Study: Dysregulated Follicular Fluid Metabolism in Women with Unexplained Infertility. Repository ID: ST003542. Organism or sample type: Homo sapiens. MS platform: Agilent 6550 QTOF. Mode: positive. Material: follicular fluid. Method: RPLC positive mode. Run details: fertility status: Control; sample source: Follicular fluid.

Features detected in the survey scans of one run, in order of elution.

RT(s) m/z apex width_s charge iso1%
61 175.0365 3.7e5 9 - -
61 127.0238 2.8e5 9 - -
61 177.0328 2.5e5 9 - -
61 116.9946 2.0e5 9 - -
61 185.0652 1.4e5 9 - -
61 176.0352 1.3e5 9 - -
61 143.0010 1.2e5 9 - -
61 118.9917 9.5e4 9 - -
61 129.9932 6.0e4 9 - -
61 129.0213 3.8e4 9 - -
61 172.0569 3.8e4 9 - -
61 132.9721 3.6e4 7 - -
67 203.0517 5.1e5 12 - -
70 365.1032 1.6e4 17 - -
70 197.0995 1.4e4 9 - -
73 285.0664 1.1e5 9 1 9
75 261.0874 7.0e6 13 1 9
75 499.1846 4.3e6 10 1 19
75 277.0608 8.3e5 13 - -
75 759.2645 7.4e5 10 1 31
75 521.1666 7.0e5 13 - -
75 515.1565 2.0e5 12 1 17
75 997.3623 2.0e5 10 1 38
75 175.1178 1.4e5 24 1 7
75 279.0583 8.6e4 13 - -
75 775.2354 5.2e4 10 1 30
75 157.1323 3.0e4 12 - -
75 629.2230 2.5e4 10 - -
75 385.2089 1.6e4 12 - -
78 477.2025 2.7e6 12 1 18
78 737.2824 2.2e6 10 1 28
78 975.3811 8.5e5 10 1 41
78 753.2522 7.3e4 12 - -
78 413.2150 6.9e4 12 1 18
78 221.0940 3.6e4 15 1 11
78 456.2089 2.4e4 12 - -
78 394.1729 1.6e4 12 - -
78 410.1900 1.5e4 10 - -
83 239.1057 8.5e6 15 1 10
83 352.1630 2.1e5 13 1 13
83 388.2087 4.5e4 13 - -
83 370.1732 2.9e4 13 - -
83 131.1169 2.5e4 25 - -
83 218.1122 1.5e4 28 1 9
83 347.0917 1.4e4 9 - -
83 156.0764 1.4e4 30 - -
85 150.1117 6.1e5 12 1 6
85 114.0657 2.8e5 15 - -
85 507.1851 8.2e4 19 1 24
85 354.1667 7.7e4 12 - -
85 294.1530 2.6e4 15 1 12
88 132.1014 4.4e5 19 1 7
88 116.0700 3.9e5 11 - -
88 362.1685 8.1e4 15 1 19
88 276.1425 3.9e4 15 - -
88 360.1639 1.3e4 15 1 19
91 120.0804 2.2e6 12 1 8
91 166.0854 6.2e5 17 1 10
91 269.0887 5.8e5 17 1 13
91 378.2006 3.6e5 15 1 20
91 103.0539 2.8e5 17 1 8
91 160.0951 1.5e5 15 1 8
91 291.0696 3.4e4 17 1 17
91 102.0459 2.2e4 17 - -
91 131.0483 2.1e4 15 1 13
91 149.0584 1.6e4 17 - -
91 107.0483 1.4e4 15 - -
91 556.1668 1.4e4 15 1 30
93 247.1067 9.3e5 18 1 13
93 188.0697 6.3e5 20 1 12
93 159.0908 5.8e5 18 - -
93 201.1011 4.9e5 18 1 12
93 130.0646 3.4e5 18 1 10
93 412.1842 1.5e5 15 1 23
93 132.0795 1.5e5 20 1 8
93 205.0957 1.4e5 18 1 12
93 118.0644 1.4e5 18 1 11
93 229.0957 1.3e5 18 1 16
93 144.0796 9.7e4 18 1 11
93 170.0590 9.6e4 18 1 12
93 117.0569 8.5e4 18 - -
93 146.0589 7.4e4 23 1 10
93 115.0540 6.7e4 18 1 11
93 515.1858 4.4e4 15 1 29
93 142.0641 3.8e4 18 - -
93 187.0851 3.7e4 18 - -
93 158.0834 1.9e4 18 - -
93 447.0547 1.8e4 18 1 22
93 493.2047 1.6e4 15 1 30
97 351.2037 5.9e4 12 1 13
100 194.1373 1.6e4 11 - -
103 162.1118 2.5e6 14 1 7
108 173.0770 3.8e4 16 - -
108 266.1582 3.1e4 16 1 15
112 130.0852 8.1e4 17 - -
112 113.1064 3.1e4 17 1 9
116 158.1527 4.4e4 20 - -
116 208.1529 1.3e4 30 1 13
120 118.0858 2.1e6 16 1 5
120 140.0674 2.5e4 12 - -
124 258.1085 5.6e4 16 1 10
128 104.1068 1.0e6 16 1 4
128 138.0542 1.5e5 19 1 8
132 236.1480 6.9e4 17 1 9
139 131.1169 1.7e4 64 1 10
139 113.1065 1.5e4 69 1 8
144 260.1589 1.8e4 15 1 13
144 292.1638 1.6e4 36 1 19
147 187.0926 6.7e4 19 - -
147 146.1167 3.2e4 19 1 9
151 142.1216 5.6e4 17 1 9
171 204.1224 1.1e6 23 1 9
171 201.0718 1.7e4 20 1 9
181 139.1109 2.4e5 21 1 9
181 217.1034 9.2e4 18 1 10
181 197.1140 7.3e4 21 1 11
181 195.1208 1.7e4 21 1 11
185 293.2419 8.2e4 36 1 15
185 165.0301 2.0e4 18 1 7
192 302.1949 2.6e5 22 1 14
196 144.1013 1.2e6 14 1 8
200 247.1427 8.8e4 34 1 15
200 160.1321 1.8e4 39 1 11
200 142.1215 1.7e4 21 1 12
203 202.1793 1.2e6 22 1 11
203 102.0909 2.5e4 22 1 7
213 158.0974 1.9e4 17 - -
216 112.0750 1.6e4 25 - -
235 241.1092 2.0e4 41 - -
235 269.0882 2.0e4 53 1 15
235 299.1511 1.3e4 41 - -
239 218.1374 2.4e4 18 1 12
242 231.1189 8.8e4 21 1 9
248 139.1106 3.9e4 26 1 10
251 118.0857 1.2e5 118 - -
251 100.0751 7.8e4 17 1 5
256 302.1945 4.0e4 25 - -
256 360.1997 2.7e4 16 1 18
256 402.2097 2.1e4 20 1 19
256 249.1560 2.0e4 16 1 14
259 229.1537 3.8e5 16 1 11
259 227.1744 1.5e5 20 1 12
259 194.1166 3.1e4 86 - -
264 261.1292 1.0e5 17 1 9
264 239.1475 3.9e4 17 - -
268 355.0616 5.2e4 51 1 22
268 208.1321 5.0e4 17 - -
268 346.2204 3.0e4 17 1 17
268 167.0845 2.1e4 41 1 15
273 179.1032 6.2e4 17 1 9
276 114.0910 1.7e6 18 1 6
276 245.1342 5.8e4 18 1 11
276 294.1318 1.5e4 18 - -
282 232.1529 7.4e4 17 1 14
282 126.0909 6.3e4 28 - -
282 272.1839 3.8e4 17 1 16
282 223.1301 3.1e4 20 1 12
282 259.1136 2.6e4 17 - -
285 158.1169 5.0e5 17 - -
285 275.1450 1.0e5 12 1 11
285 363.2145 3.1e4 30 1 25
285 253.1632 2.5e4 12 - -
290 292.1637 2.1e4 93 - -
290 153.0899 1.8e4 16 1 12
290 189.1010 1.6e4 16 - -
293 246.2049 6.9e4 31 1 14
293 289.1241 3.0e4 19 - -
298 149.0228 1.4e5 31 1 9
298 185.1273 9.2e4 16 1 9
298 305.1559 6.8e4 20 1 13
298 283.1738 6.2e4 16 - -
298 141.0900 5.1e4 16 1 10
298 237.1452 4.3e4 16 1 15
298 177.0533 3.8e4 31 1 11
298 123.0797 3.2e4 24 1 9
298 245.0773 3.1e4 70 1 13
298 125.0958 2.5e4 31 - -
298 197.1526 1.9e4 16 1 12
298 314.1582 1.7e4 20 1 20
298 165.0884 1.4e4 20 - -
301 102.1271 1.8e5 16 1 7
301 289.1605 6.2e4 15 - -
301 241.1532 5.2e4 16 - -
301 246.1687 2.3e4 16 - -
306 316.2109 4.7e5 15 1 15
306 139.1107 5.5e4 31 1 11
306 303.1400 4.0e4 16 1 11
306 333.1024 3.3e4 64 1 18
306 267.1787 2.0e4 15 - -
306 300.2148 1.9e4 27 - -
306 195.1365 1.7e4 23 1 14
306 185.0947 1.5e4 43 1 14
309 400.0750 7.1e4 20 1 21
309 255.1581 3.4e4 19 1 15
313 384.0812 1.2e6 18 1 17
313 200.0367 3.8e5 18 1 9
313 138.0544 2.6e5 15 1 8
313 416.2260 1.4e5 15 1 21
313 130.1584 7.4e4 15 1 8
313 152.0698 7.1e4 15 - -
